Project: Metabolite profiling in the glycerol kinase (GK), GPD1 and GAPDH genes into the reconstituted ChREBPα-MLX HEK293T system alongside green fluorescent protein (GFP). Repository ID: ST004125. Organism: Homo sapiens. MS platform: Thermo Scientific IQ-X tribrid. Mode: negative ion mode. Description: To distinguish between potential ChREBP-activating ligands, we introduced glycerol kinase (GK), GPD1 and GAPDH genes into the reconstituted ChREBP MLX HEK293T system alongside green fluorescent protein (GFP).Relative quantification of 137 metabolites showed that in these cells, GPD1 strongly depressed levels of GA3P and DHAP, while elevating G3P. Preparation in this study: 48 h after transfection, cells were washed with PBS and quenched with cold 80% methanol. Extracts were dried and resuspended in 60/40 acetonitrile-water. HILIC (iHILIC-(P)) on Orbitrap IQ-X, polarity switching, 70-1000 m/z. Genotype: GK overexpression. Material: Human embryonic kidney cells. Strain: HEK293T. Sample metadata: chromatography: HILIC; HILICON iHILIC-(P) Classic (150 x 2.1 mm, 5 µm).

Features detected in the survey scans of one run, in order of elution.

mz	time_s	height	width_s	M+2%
148.024	126	2.5e4	6	-
431.217	126	2.2e4	6	-
227.202	126	2.1e4	9	-
464.278	126	2.0e4	13	-
221.093	126	1.9e4	11	-
284.125	126	1.8e4	9	-
253.086	126	1.7e4	41	-
82.030	126	1.5e4	48	-
185.082	127	2.0e5	9	-
407.220	127	1.5e5	6	-
206.049	127	1.5e5	11	-
177.023	127	1.3e5	8	-
395.257	127	1.3e5	6	-
203.129	127	1.1e5	12	-
83.050	127	9.2e4	9	-
126.056	127	7.9e4	11	-
131.035	127	7.7e4	12	-
371.152	127	6.8e4	6	-
259.076	127	5.6e4	6	-
535.315	127	2.9e4	6	-
125.024	127	2.7e4	18	-
180.033	127	1.4e4	9	-
492.309	127	1.4e4	6	-
96.045	127	1.4e4	14	-
177.077	129	1.7e5	12	-
91.022	129	1.5e5	6	-
227.104	129	1.3e5	6	-
227.140	129	9.5e4	12	-
255.124	129	6.5e4	8	-
178.018	129	6.3e4	9	-
231.135	129	5.8e4	8	-
93.001	129	3.2e4	8	-
191.129	129	2.1e4	6	-
160.044	129	1.6e4	6	-
381.205	130	1.3e5	6	-
316.151	130	8.6e4	8	-
251.113	130	8.0e4	5	-
174.077	130	8.0e4	8	-
145.014	130	6.7e4	6	-
324.193	130	2.6e4	11	-
273.171	130	2.6e4	6	-
127.004	130	2.0e4	12	-
127.051	130	1.5e4	49	-
145.087	132	1.9e5	8	-
131.071	132	1.6e5	6	-
243.160	132	1.2e5	6	-
100.040	132	1.2e5	34	-
186.113	132	1.1e5	6	-
252.055	132	1.1e5	5	-
277.017	132	1.0e5	5	-
121.076	132	7.4e4	9	-
189.113	132	6.2e4	8	-
161.045	132	6.1e4	34	-
187.109	132	4.6e4	6	-
175.097	132	4.2e4	6	-
314.172	132	3.5e4	6	-
328.151	132	3.2e4	6	-
284.161	132	2.6e4	5	-
137.036	132	2.2e4	6	-
189.040	132	2.0e4	12	-
213.124	132	1.9e4	6	-
138.056	132	1.6e4	6	-
249.098	132	1.4e4	18	-
298.141	132	1.3e4	8	-
201.088	133	1.6e5	5	-
204.066	133	1.2e5	5	-
97.029	133	1.1e5	8	-
98.025	133	1.1e5	55	-
116.043	133	1.0e5	6	-
229.144	133	8.9e4	6	-
468.198	133	8.5e4	5	-
207.087	133	7.3e4	6	-
71.050	133	6.4e4	5	-
458.342	133	4.9e4	5	-
115.043	133	3.7e4	5	-
222.044	133	3.7e4	5	-
163.061	133	3.3e4	37	-
120.012	133	3.3e4	8	-
103.042	133	3.0e4	5	-
245.114	133	2.8e4	6	-
164.071	133	2.6e4	8	-
219.124	133	2.2e4	19	-
168.066	133	2.1e4	5	-
341.183	133	2.0e4	5	-
306.076	133	1.8e4	5	-
172.098	133	1.7e4	11	-
184.005	133	1.6e4	8	-
118.051	135	4.0e4	84	-
169.098	137	6.5e4	85	-
434.214	137	3.5e4	11	-
147.030	137	2.8e4	28	-
227.997	137	1.9e4	12	-
96.970	138	1.7e5	73	-
140.996	138	7.5e4	70	-
227.092	138	7.2e4	11	-
194.906	138	2.5e4	16	-
140.046	138	1.5e4	67	-
226.085	138	1.3e4	49	-
96.009	140	3.7e4	59	-
96.977	140	3.0e4	6	-
